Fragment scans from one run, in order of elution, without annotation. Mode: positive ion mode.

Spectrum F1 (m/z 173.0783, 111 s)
strong (>30%): 173.079 149.940 132.005
medium (5-30%): 150.014 84.961 131.930 122.013 133.012 143.997 149.996 135.941 170.104 156.960 127.002

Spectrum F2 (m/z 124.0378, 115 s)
strong (>30%): 124.039
medium (5-30%): 84.965 113.965
weak (<5%): 90.946

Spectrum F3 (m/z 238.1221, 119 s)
strong (>30%): 238.123 194.098
medium (5-30%): 151.958 193.983 121.067 192.101 109.101 193.918 82.074 215.931 233.017 163.936 193.001 196.098

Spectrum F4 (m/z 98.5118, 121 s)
strong (>30%): 96.008
medium (5-30%): 87.003 78.001

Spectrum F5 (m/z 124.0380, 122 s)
strong (>30%): 124.040
medium (5-30%): 80.045 80.025
weak (<5%): 79.019

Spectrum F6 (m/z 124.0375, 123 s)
strong (>30%): 124.039
medium (5-30%): 113.964 80.048

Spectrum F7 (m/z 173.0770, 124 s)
strong (>30%): 173.077 150.013
medium (5-30%): 84.960 76.041 151.939 132.008 149.941 99.079 167.949 88.015 131.926 78.967 122.017 120.024

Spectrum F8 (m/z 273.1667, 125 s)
strong (>30%): 273.165
medium (5-30%): 111.043
weak (<5%): 251.042 232.961 247.003 219.032 231.108 233.065 181.984

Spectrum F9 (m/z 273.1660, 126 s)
strong (>30%): 273.169
medium (5-30%): 218.866 207.977 270.916 218.094 99.985 223.980 88.075 188.971 239.068 249.101 166.946 153.955 238.154

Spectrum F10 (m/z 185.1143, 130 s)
strong (>30%): 185.113
medium (5-30%): 97.968 163.111 181.131 167.113 124.958 128.072 179.957 130.004 181.953 145.105 165.091 172.035 131.969

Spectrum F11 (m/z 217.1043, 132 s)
strong (>30%): 217.103
medium (5-30%): 195.023 193.000 174.983 177.091 173.086 211.011 127.034 130.997 136.119 84.959 167.017 195.051
weak (<5%): 176.979

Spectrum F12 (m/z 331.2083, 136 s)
strong (>30%): 331.209
medium (5-30%): 312.108 256.036 116.069 239.073 200.860 209.116
weak (<5%): 215.018 248.070 311.071 109.970 202.875 205.970 297.098

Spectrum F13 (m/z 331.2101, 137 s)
strong (>30%): 331.210
medium (5-30%): 329.193 149.061
weak (<5%): 122.032 86.105 329.086 274.047 159.112 175.061 208.012 276.956 284.951 297.126 207.098

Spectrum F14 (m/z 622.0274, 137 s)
strong (>30%): 622.034
medium (5-30%): 247.932 284.203 204.970 249.924 267.943 311.944 476.395 393.971 335.023 274.933 574.358 328.956 243.947

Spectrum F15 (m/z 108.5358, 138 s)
strong (>30%): 98.512
medium (5-30%): 97.518 87.003 98.013

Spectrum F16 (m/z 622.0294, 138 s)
strong (>30%): 622.033
medium (5-30%): 290.937
weak (<5%): 558.020 351.954 203.970 287.947 346.166 342.903 548.331 286.940 329.959 400.819 456.346 227.956

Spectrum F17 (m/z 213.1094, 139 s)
strong (>30%): 213.110
medium (5-30%): 143.997 172.953 178.021 185.023 131.927 125.987 151.087 207.016 146.997 159.022 154.989 188.999 84.959

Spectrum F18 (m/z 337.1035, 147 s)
strong (>30%): 337.106
medium (5-30%): 249.972 235.016 123.054 225.983 281.975 166.035 247.086 318.916 120.996 221.997 234.127 218.922 271.130

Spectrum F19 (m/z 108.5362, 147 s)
strong (>30%): 96.009 87.002 90.944

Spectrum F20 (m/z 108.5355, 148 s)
strong (>30%): 98.511
medium (5-30%): 87.003 96.009 97.517 105.016 106.519

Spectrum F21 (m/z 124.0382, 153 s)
strong (>30%): 124.038
medium (5-30%): 113.963 122.023 78.033 113.036 115.963 90.949 80.049 120.049

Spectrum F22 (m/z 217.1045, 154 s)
strong (>30%): 217.103
medium (5-30%): 151.940 84.045 131.925 173.068 113.025 174.949 174.988 146.991 193.001 134.931

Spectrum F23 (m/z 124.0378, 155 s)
strong (>30%): 124.041
medium (5-30%): 113.965 90.941 96.035
weak (<5%): 100.025

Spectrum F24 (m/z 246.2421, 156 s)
strong (>30%): 246.240
medium (5-30%): 175.000 86.073 206.032 229.128 175.072 242.987 160.986 232.090
weak (<5%): 240.050

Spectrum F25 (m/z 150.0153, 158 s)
strong (>30%): 150.016
medium (5-30%): 120.026 131.928 146.031 146.000 146.998 144.018 84.096

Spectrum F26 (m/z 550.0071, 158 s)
strong (>30%): 526.996 527.490
medium (5-30%): 538.496 537.492 536.989 379.693 418.470 519.505 188.041 526.485 513.784 432.922 487.027 380.708

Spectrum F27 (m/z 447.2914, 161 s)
strong (>30%): 447.292
medium (5-30%): 445.292 169.107 401.163 301.932 294.979 424.120 390.844 125.045 382.939 391.126 424.949 357.019 237.979

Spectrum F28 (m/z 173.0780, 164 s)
strong (>30%): 173.079 150.013 149.943
medium (5-30%): 129.069 155.979 122.018 154.131 170.018 131.927 113.941 151.936 74.973

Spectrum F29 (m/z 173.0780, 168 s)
strong (>30%): 173.079 150.014 149.941
medium (5-30%): 151.015 159.995 150.079 105.078 132.004 130.038 131.929 154.096 158.003 99.005 106.021

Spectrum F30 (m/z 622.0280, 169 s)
strong (>30%): 622.028
medium (5-30%): 540.005 456.008 332.927 288.939 329.953 584.810 539.044 439.048 224.913 415.845
weak (<5%): 289.946 446.105 507.204

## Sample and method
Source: Mus musculus
Acquired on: maXis
Material: fluid
Treatment: poly I:C, Streptococcus
Project: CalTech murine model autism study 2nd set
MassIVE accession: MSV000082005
